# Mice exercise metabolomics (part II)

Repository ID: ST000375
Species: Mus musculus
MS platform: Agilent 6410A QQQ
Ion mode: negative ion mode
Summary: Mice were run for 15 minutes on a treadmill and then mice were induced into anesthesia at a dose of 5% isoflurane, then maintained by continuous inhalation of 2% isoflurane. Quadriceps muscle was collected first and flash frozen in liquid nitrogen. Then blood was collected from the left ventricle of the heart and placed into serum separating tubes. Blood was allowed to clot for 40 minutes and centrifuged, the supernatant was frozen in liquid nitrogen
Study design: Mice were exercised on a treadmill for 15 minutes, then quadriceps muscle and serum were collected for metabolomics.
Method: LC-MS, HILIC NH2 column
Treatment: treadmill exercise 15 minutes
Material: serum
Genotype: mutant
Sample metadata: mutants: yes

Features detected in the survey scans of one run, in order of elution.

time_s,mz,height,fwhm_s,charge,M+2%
652,152.885,1.7e3,35,-,-
652,232.926,1.2e3,20,-,-
652,238.886,1.2e3,26,-,-
652,121.033,9.1e2,12,-,-
653,92.929,3.3e3,39,-,-
653,171.140,1.6e3,19,-,-
653,246.982,8.9e2,35,-,-
653,248.047,8.3e2,11,-,-
654,250.838,1.1e3,13,-,-
654,131.084,1.0e3,48,-,-
655,255.110,2.7e3,12,-,-
655,335.080,1.0e3,16,-,-
656,127.002,1.0e3,25,-,-
656,198.968,8.6e2,18,-,-
656,177.038,8.1e2,6,-,-
659,458.931,1.7e3,33,-,-
659,402.971,1.3e3,33,-,-
659,460.927,1.0e3,31,-,-
659,545.161,9.2e2,21,-,-
661,400.973,3.5e3,28,-,-
661,422.956,1.1e3,23,-,-
661,121.030,8.6e2,17,-,-
662,362.998,2.6e3,23,1,-
662,955.112,1.1e3,14,-,-
662,420.957,9.6e2,11,-,-
662,648.067,9.1e2,16,-,-
662,766.974,7.7e2,13,-,-
663,649.061,3.0e3,17,-,-
663,487.206,3.0e3,16,-,-
663,155.066,1.6e3,17,-,-
663,707.018,1.5e3,20,-,-
663,240.039,1.4e3,16,-,-
663,651.055,1.1e3,9,1,-
663,372.104,9.9e2,9,-,-
663,709.018,8.9e2,18,-,-
663,555.125,7.9e2,12,-,-
663,613.086,7.7e2,12,-,-
664,327.021,1.9e3,23,-,-
664,342.021,1.5e3,18,-,-
664,293.090,1.3e3,6,-,-
664,593.100,1.3e3,17,-,-
664,345.084,8.0e2,10,-,-
665,269.065,3.2e3,17,-,-
665,489.164,3.1e3,11,1,17
665,647.064,2.7e3,16,-,-
665,329.086,2.7e3,18,-,-
665,553.129,2.0e3,13,-,-
665,308.104,1.8e3,13,-,-
665,389.108,1.1e3,13,-,-
665,293.087,1.1e3,17,-,-
665,705.023,1.1e3,20,-,-
665,263.056,1.1e3,16,-,-
665,735.290,1.0e3,14,1,-
665,605.084,1.0e3,12,1,72
665,953.112,9.0e2,12,-,-
666,495.170,3.4e3,9,-,-
666,1027.324,2.5e3,10,1,43
666,547.129,1.9e3,13,1,-
666,897.148,1.7e3,13,1,46
666,163.100,1.7e3,16,-,-
666,164.086,1.7e3,14,-,-
666,895.152,1.5e3,13,-,-
666,737.254,1.5e3,8,1,-
666,611.087,1.3e3,15,-,-
666,1085.281,1.3e3,11,1,78
666,230.057,1.1e3,18,-,-
667,127.053,1.5e3,20,-,-
667,344.018,1.4e3,19,-,-
667,795.214,1.2e3,12,1,-
667,365.050,1.2e3,7,-,-
667,223.026,8.0e2,9,-,-
668,137.036,1.4e3,15,-,-
668,517.150,1.4e3,13,-,-
668,208.074,1.2e3,30,-,-
668,384.980,1.1e3,21,-,-
668,218.057,9.2e2,21,-,-
669,286.059,2.5e3,21,-,-
669,345.011,1.5e3,21,-,-
669,174.064,1.3e3,17,-,-
669,263.054,1.2e3,11,-,-
669,179.057,1.0e3,11,-,-
669,356.995,1.0e3,13,-,-
669,329.019,9.1e2,20,-,-
669,549.119,9.0e2,12,-,-
670,364.997,1.8e3,24,-,-
670,651.061,9.4e2,19,-,-
671,327.024,1.6e3,9,-,-
671,420.961,8.7e2,6,-,-
672,299.037,1.7e3,14,-,-
672,358.995,8.1e2,15,-,-
674,345.085,1.0e3,4,-,-
674,420.954,9.1e2,10,-,-
674,230.988,8.1e2,33,-,-
675,456.934,1.5e3,20,-,-
675,179.059,1.4e3,18,-,-
676,451.091,2.5e3,38,1,-
676,145.062,8.5e2,13,-,-
678,460.933,8.3e2,21,-,-
679,307.036,1.2e3,10,-,-
682,469.103,2.5e3,31,-,-
682,198.894,1.5e3,28,-,-
682,364.994,8.8e2,13,-,-
682,210.930,8.5e2,6,-,-
683,94.926,2.2e3,46,-,-
683,345.006,8.9e2,8,-,-
684,258.849,1.0e3,20,-,-
685,335.084,8.9e2,21,-,-
686,200.890,8.3e2,23,-,-
688,152.884,1.4e3,40,-,-
688,256.852,1.1e3,22,-,-
688,181.003,1.1e3,24,-,-
690,92.929,3.0e3,49,-,-
691,227.104,8.5e2,15,-,-
691,335.080,7.9e2,11,-,-
691,205.080,7.9e2,12,-,-
693,256.854,9.9e2,11,-,-
693,132.921,8.5e2,8,-,-
693,233.001,7.8e2,6,-,-
694,268.802,8.0e2,45,-,-
695,345.214,8.9e2,18,-,-
697,227.204,8.4e2,24,-,-
698,116.969,1.7e3,30,-,-
698,285.096,1.5e3,24,-,-
700,345.090,1.4e3,32,-,-
700,171.140,1.1e3,52,-,-
701,248.048,1.6e3,8,-,-
701,208.074,8.1e2,16,-,-
702,199.806,1.9e3,59,-,-
703,165.041,1.6e3,14,-,-
703,400.969,8.4e2,7,-,-
704,142.023,8.3e2,27,-,-
705,470.255,8.3e2,35,-,-
706,203.104,3.1e3,10,-,-
706,150.888,1.6e3,48,-,-
706,142.020,8.7e2,28,-,-
707,339.036,8.6e2,26,-,-
708,723.495,1.7e3,16,1,-
708,164.835,7.9e2,12,-,-
709,132.919,9.7e2,15,-,-
710,719.467,2.5e3,12,1,-
710,258.920,8.2e2,18,-,-
711,149.046,3.0e3,11,-,-
712,134.897,3.2e3,207,-,-
712,208.070,7.8e2,12,-,-
713,697.488,1.4e3,11,1,-
713,248.047,1.4e3,10,-,-
713,136.893,1.2e3,102,-,-
713,194.908,1.2e3,31,-,-
713,129.093,8.0e2,38,-,-
714,721.476,1.1e3,14,1,-
714,172.834,7.8e2,25,-,-
715,195.051,3.1e3,11,-,-
715,191.067,1.0e3,19,-,-
715,170.833,8.2e2,18,-,-
716,193.055,1.3e3,32,-,-
716,130.994,7.9e2,74,-,-
718,173.106,1.3e3,19,-,-
720,288.909,1.6e3,23,-,-
721,695.464,9.9e2,10,1,-
721,683.474,8.3e2,11,-,-
721,258.925,7.9e2,9,-,-
722,166.020,1.7e3,7,-,-
723,256.238,1.0e3,38,-,-
723,699.497,1.0e3,13,1,-
723,1040.037,8.9e2,60,-,-
723,234.924,8.0e2,26,-,-
724,344.019,1.0e3,14,-,-
725,152.938,9.7e2,20,-,-
725,330.083,9.5e2,9,-,-
725,136.934,8.1e2,20,-,-
726,193.058,9.9e2,10,-,-
729,307.069,1.1e3,12,-,-
729,288.069,8.1e2,11,-,-
730,209.934,9.7e2,23,-,-
731,195.811,3.2e3,72,-,-
732,671.466,1.8e3,13,1,-
733,674.486,1.7e3,15,1,-
733,122.969,8.3e2,23,-,-
734,208.073,7.9e2,29,-,-
734,112.052,7.8e2,59,-,-
736,285.102,1.3e3,19,-,-
737,308.101,2.6e3,8,-,-
737,171.140,1.2e3,26,-,-
738,179.056,8.0e2,10,-,-
739,256.235,1.0e3,4,-,-
739,233.925,1.0e3,23,-,-
739,129.091,8.2e2,34,-,-
740,277.054,7.7e2,12,-,-
741,345.090,1.5e3,30,1,-
741,327.017,1.0e3,12,-,-
741,250.043,8.5e2,9,-,-
743,655.442,1.4e3,14,1,-
743,256.239,1.0e3,7,-,-
743,234.927,9.4e2,6,-,-
743,276.052,9.0e2,11,-,-
744,341.033,1.1e3,14,-,-
744,171.140,1.1e3,44,-,-
744,645.448,1.0e3,12,-,-
744,401.176,8.6e2,8,-,-
745,287.915,8.9e2,6,-,-
